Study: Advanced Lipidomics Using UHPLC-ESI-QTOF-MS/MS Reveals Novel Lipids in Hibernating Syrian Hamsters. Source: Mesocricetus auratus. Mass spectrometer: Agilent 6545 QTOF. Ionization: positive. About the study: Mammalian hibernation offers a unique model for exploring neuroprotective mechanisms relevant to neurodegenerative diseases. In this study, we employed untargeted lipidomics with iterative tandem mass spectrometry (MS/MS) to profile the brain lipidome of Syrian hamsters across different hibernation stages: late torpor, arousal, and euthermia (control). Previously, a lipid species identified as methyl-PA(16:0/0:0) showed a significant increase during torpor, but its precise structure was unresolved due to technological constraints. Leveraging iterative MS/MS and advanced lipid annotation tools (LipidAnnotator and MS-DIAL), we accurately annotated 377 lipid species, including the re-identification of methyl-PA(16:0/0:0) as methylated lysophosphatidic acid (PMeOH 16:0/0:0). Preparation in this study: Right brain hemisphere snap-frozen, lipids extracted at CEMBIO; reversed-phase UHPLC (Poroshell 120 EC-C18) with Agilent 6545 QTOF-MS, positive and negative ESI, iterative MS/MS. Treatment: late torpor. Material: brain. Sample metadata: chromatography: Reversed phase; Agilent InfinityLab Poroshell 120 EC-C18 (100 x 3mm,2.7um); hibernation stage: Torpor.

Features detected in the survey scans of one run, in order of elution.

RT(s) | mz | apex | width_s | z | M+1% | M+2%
50 | 421.162 | 3.0e3 | 7 | - | - | -
50 | 439.173 | 2.4e3 | 8 | - | - | -
50 | 301.106 | 2.4e3 | 4 | - | - | -
50 | 384.240 | 2.3e3 | 10 | - | - | -
50 | 447.177 | 2.2e3 | 6 | - | - | -
50 | 216.196 | 2.2e3 | 4 | - | - | -
50 | 233.151 | 1.9e3 | 8 | - | - | -
50 | 429.168 | 1.9e3 | 8 | - | - | -
50 | 477.189 | 1.8e3 | 6 | - | - | -
50 | 441.188 | 1.7e3 | 10 | - | - | -
50 | 459.178 | 1.7e3 | 6 | - | - | -
50 | 461.192 | 1.6e3 | 5 | - | - | -
50 | 277.175 | 1.6e3 | 6 | - | - | -
50 | 564.257 | 1.5e3 | 4 | - | - | -
50 | 321.198 | 1.5e3 | 10 | - | - | -
50 | 264.159 | 1.4e3 | 9 | - | - | -
50 | 566.272 | 1.4e3 | 8 | - | - | -
50 | 287.160 | 1.4e3 | 6 | - | - | -
50 | 192.124 | 1.3e3 | 13 | - | - | -
50 | 608.293 | 1.3e3 | 5 | - | - | -
50 | 475.173 | 1.2e3 | 4 | - | - | -
50 | 481.253 | 1.1e3 | 4 | - | - | -
50 | 495.198 | 1.1e3 | 5 | - | - | -
50 | 272.186 | 1.1e3 | 6 | - | - | -
50 | 400.233 | 1.1e3 | 9 | - | - | -
50 | 266.175 | 1.0e3 | 6 | - | - | -
50 | 176.137 | 1.0e3 | 8 | - | - | -
50 | 437.157 | 9.8e2 | 6 | - | - | -
50 | 214.144 | 8.3e2 | 7 | - | - | -
50 | 207.102 | 7.6e2 | 9 | - | - | -
51 | 353.229 | 5.4e3 | 12 | 1 | 21 | -
51 | 245.150 | 4.6e3 | 5 | - | - | -
51 | 315.143 | 2.8e3 | 4 | - | - | -
51 | 289.177 | 1.9e3 | 6 | - | - | -
51 | 357.203 | 1.8e3 | 14 | - | - | -
51 | 301.176 | 1.8e3 | 5 | - | - | -
51 | 357.133 | 1.8e3 | 5 | - | - | -
51 | 431.185 | 1.6e3 | 9 | - | - | -
51 | 236.164 | 1.6e3 | 4 | - | - | -
51 | 381.170 | 1.5e3 | 5 | - | - | -
51 | 403.152 | 1.5e3 | 7 | - | - | -
51 | 339.122 | 1.4e3 | 7 | - | - | -
51 | 548.263 | 1.4e3 | 11 | - | - | -
51 | 453.294 | 1.3e3 | 15 | - | - | -
51 | 345.132 | 1.3e3 | 7 | - | - | -
51 | 307.182 | 1.3e3 | 7 | - | - | -
51 | 479.203 | 1.3e3 | 8 | - | - | -
51 | 445.292 | 1.3e3 | 27 | - | - | -
51 | 399.177 | 1.2e3 | 4 | - | - | -
51 | 479.275 | 1.2e3 | 11 | - | - | -
51 | 413.193 | 1.2e3 | 9 | - | - | -
51 | 449.192 | 1.1e3 | 5 | - | - | -
51 | 590.278 | 1.1e3 | 6 | - | - | -
51 | 193.123 | 1.0e3 | 14 | - | - | -
51 | 552.293 | 9.3e2 | 12 | - | - | -
51 | 115.075 | 8.5e2 | 5 | - | - | -
51 | 191.106 | 8.5e2 | 10 | - | - | -
52 | 407.184 | 4.9e3 | 9 | 1 | 22 | -
52 | 309.226 | 4.0e3 | 4 | - | - | -
52 | 178.108 | 3.6e3 | 17 | - | - | -
52 | 200.165 | 3.0e3 | 4 | - | - | -
52 | 443.275 | 2.7e3 | 9 | - | - | -
52 | 222.029 | 2.5e3 | 8 | - | - | -
52 | 387.146 | 2.2e3 | 5 | - | - | -
52 | 441.259 | 2.1e3 | 9 | - | - | -
52 | 377.230 | 2.0e3 | 4 | - | - | -
52 | 455.204 | 1.9e3 | 6 | - | - | -
52 | 420.272 | 1.8e3 | 5 | - | - | -
52 | 459.270 | 1.8e3 | 8 | - | - | -
52 | 155.107 | 1.6e3 | 5 | - | - | -
52 | 465.260 | 1.5e3 | 12 | - | - | -
52 | 109.028 | 1.4e3 | 12 | - | - | -
52 | 485.283 | 1.4e3 | 15 | - | - | -
52 | 469.289 | 1.2e3 | 16 | - | - | -
52 | 463.208 | 1.2e3 | 7 | - | - | -
52 | 421.260 | 1.1e3 | 4 | - | - | -
52 | 329.169 | 1.1e3 | 7 | - | - | -
52 | 199.143 | 8.5e2 | 6 | - | - | -
52 | 469.183 | 8.4e2 | 4 | - | - | -
52 | 489.280 | 8.4e2 | 7 | - | - | -
53 | 244.190 | 6.1e3 | 4 | - | - | -
53 | 391.189 | 5.8e3 | 5 | 1 | 28 | -
53 | 411.285 | 5.3e3 | 10 | - | - | -
53 | 367.248 | 5.2e3 | 5 | - | - | -
53 | 427.279 | 4.1e3 | 11 | 1 | 35 | -
53 | 316.213 | 3.9e3 | 8 | - | - | -
53 | 278.176 | 3.7e3 | 4 | - | - | -
53 | 259.166 | 3.6e3 | 6 | - | - | -
53 | 528.294 | 3.0e3 | 8 | 1 | 41 | -
53 | 370.260 | 2.8e3 | 6 | - | - | -
53 | 570.340 | 2.7e3 | 9 | 1 | 37 | -
53 | 369.133 | 2.5e3 | 6 | - | - | -
53 | 389.172 | 2.5e3 | 10 | - | - | -
53 | 413.161 | 2.5e3 | 5 | - | - | -
53 | 282.180 | 2.4e3 | 4 | - | - | -
53 | 389.231 | 2.4e3 | 5 | - | - | -
53 | 393.205 | 2.2e3 | 6 | - | - | -
53 | 371.255 | 2.1e3 | 16 | - | - | -
53 | 229.154 | 2.0e3 | 5 | - | - | -
53 | 389.263 | 1.9e3 | 11 | - | - | -
53 | 451.279 | 1.9e3 | 15 | - | - | -
53 | 386.255 | 1.9e3 | 10 | - | - | -
53 | 368.246 | 1.9e3 | 10 | - | - | -
53 | 185.077 | 1.9e3 | 22 | - | - | -
53 | 453.190 | 1.7e3 | 8 | - | - | -
53 | 379.211 | 1.4e3 | 13 | - | - | -
53 | 387.251 | 1.3e3 | 10 | - | - | -
53 | 481.219 | 1.3e3 | 8 | - | - | -
53 | 475.301 | 1.2e3 | 8 | - | - | -
53 | 555.346 | 1.2e3 | 6 | - | - | -
53 | 497.286 | 1.2e3 | 9 | - | - | -
53 | 411.214 | 1.1e3 | 9 | - | - | -
53 | 321.110 | 1.1e3 | 4 | - | - | -
53 | 471.239 | 1.1e3 | 20 | - | - | -
53 | 361.233 | 1.0e3 | 20 | - | - | -
53 | 491.298 | 1.0e3 | 11 | - | - | -
53 | 414.284 | 1.0e3 | 7 | - | - | -
53 | 406.170 | 9.2e2 | 5 | - | - | -
53 | 374.288 | 9.2e2 | 5 | - | - | -
54 | 317.211 | 4.4e3 | 8 | 1 | 21 | -
54 | 273.181 | 3.6e3 | 5 | - | - | -
54 | 100.112 | 3.2e3 | 6 | - | - | -
54 | 315.193 | 3.0e3 | 7 | - | - | -
54 | 384.295 | 2.7e3 | 7 | - | - | -
54 | 512.299 | 2.4e3 | 10 | - | - | -
54 | 459.305 | 2.4e3 | 10 | - | - | -
54 | 318.275 | 2.1e3 | 5 | - | - | -
54 | 413.301 | 1.9e3 | 12 | - | - | -
54 | 372.273 | 1.9e3 | 6 | - | - | -
54 | 439.209 | 1.8e3 | 8 | - | - | -
54 | 299.199 | 1.7e3 | 8 | - | - | -
54 | 544.289 | 1.7e3 | 6 | - | - | -
54 | 301.216 | 1.5e3 | 11 | - | - | -
54 | 109.102 | 1.5e3 | 21 | - | - | -
54 | 586.335 | 1.5e3 | 7 | - | - | -
54 | 416.300 | 1.4e3 | 9 | - | - | -
54 | 405.260 | 1.4e3 | 11 | - | - | -
54 | 256.191 | 1.4e3 | 7 | - | - | -
54 | 481.292 | 1.3e3 | 11 | - | - | -
54 | 151.112 | 1.3e3 | 16 | - | - | -
54 | 334.209 | 1.3e3 | 7 | - | - | -
54 | 393.226 | 1.2e3 | 11 | - | - | -
54 | 471.267 | 1.2e3 | 8 | - | - | -
54 | 405.295 | 1.2e3 | 18 | - | - | -
54 | 465.224 | 1.1e3 | 8 | - | - | -
54 | 345.204 | 1.1e3 | 10 | - | - | -
54 | 532.267 | 1.1e3 | 6 | - | - | -
54 | 267.195 | 9.4e2 | 10 | - | - | -
54 | 441.225 | 9.0e2 | 8 | - | - | -
54 | 101.108 | 8.7e2 | 5 | - | - | -
55 | 279.232 | 6.2e3 | 10 | 1 | 23 | -
55 | 369.204 | 5.6e3 | 10 | 1 | 26 | -
55 | 393.274 | 4.3e3 | 5 | - | - | -
55 | 244.227 | 3.8e3 | 3 | - | - | -
55 | 297.242 | 3.4e3 | 12 | - | - | -
55 | 442.338 | 3.2e3 | 11 | - | - | -
55 | 421.198 | 2.7e3 | 9 | - | - | -
55 | 228.195 | 2.6e3 | 5 | - | - | -
55 | 144.102 | 2.3e3 | 20 | - | - | -
55 | 423.246 | 2.2e3 | 10 | - | - | -
55 | 437.194 | 2.2e3 | 9 | - | - | -
55 | 206.055 | 2.2e3 | 32 | - | - | -
55 | 449.268 | 2.0e3 | 12 | - | - | -
55 | 359.219 | 1.8e3 | 14 | - | - | -
55 | 364.268 | 1.8e3 | 9 | - | - | -
55 | 435.179 | 1.6e3 | 9 | - | - | -
55 | 341.206 | 1.5e3 | 6 | - | - | -
55 | 355.187 | 1.4e3 | 14 | - | - | -
55 | 281.211 | 1.3e3 | 28 | - | - | -
55 | 371.219 | 1.3e3 | 8 | - | - | -
55 | 471.306 | 1.2e3 | 11 | - | - | -
55 | 435.276 | 1.2e3 | 5 | - | - | -
55 | 463.278 | 1.1e3 | 12 | - | - | -
55 | 503.340 | 1.1e3 | 8 | - | - | -
55 | 526.279 | 1.1e3 | 9 | - | - | -
55 | 387.211 | 1.1e3 | 9 | - | - | -
55 | 401.228 | 1.1e3 | 8 | - | - | -
55 | 397.227 | 9.9e2 | 9 | - | - | -
55 | 487.300 | 9.9e2 | 9 | - | - | -
56 | 409.269 | 6.1e3 | 8 | 1 | 26 | -
56 | 391.248 | 5.8e3 | 5 | - | - | -
56 | 258.206 | 5.2e3 | 4 | - | - | -
56 | 403.280 | 4.8e3 | 12 | 1 | 25 | -
56 | 353.209 | 4.2e3 | 10 | 1 | 21 | -
56 | 381.261 | 4.0e3 | 6 | - | - | -
56 | 371.150 | 3.9e3 | 4 | - | - | -
56 | 407.252 | 3.5e3 | 8 | - | - | -
56 | 385.269 | 3.1e3 | 14 | - | - | -
56 | 365.231 | 2.4e3 | 12 | - | - | -
56 | 550.313 | 2.3e3 | 10 | - | - | -
56 | 385.199 | 2.2e3 | 13 | - | - | -
56 | 421.201 | 2.2e3 | 8 | - | - | -
56 | 394.276 | 2.1e3 | 8 | - | - | -
56 | 412.287 | 2.0e3 | 9 | - | - | -
56 | 423.214 | 1.9e3 | 8 | - | - | -
56 | 550.277 | 1.8e3 | 12 | - | - | -
56 | 287.206 | 1.7e3 | 25 | - | - | -
56 | 405.227 | 1.6e3 | 15 | - | - | -
56 | 349.235 | 1.6e3 | 11 | - | - | -
56 | 556.325 | 1.4e3 | 8 | - | - | -
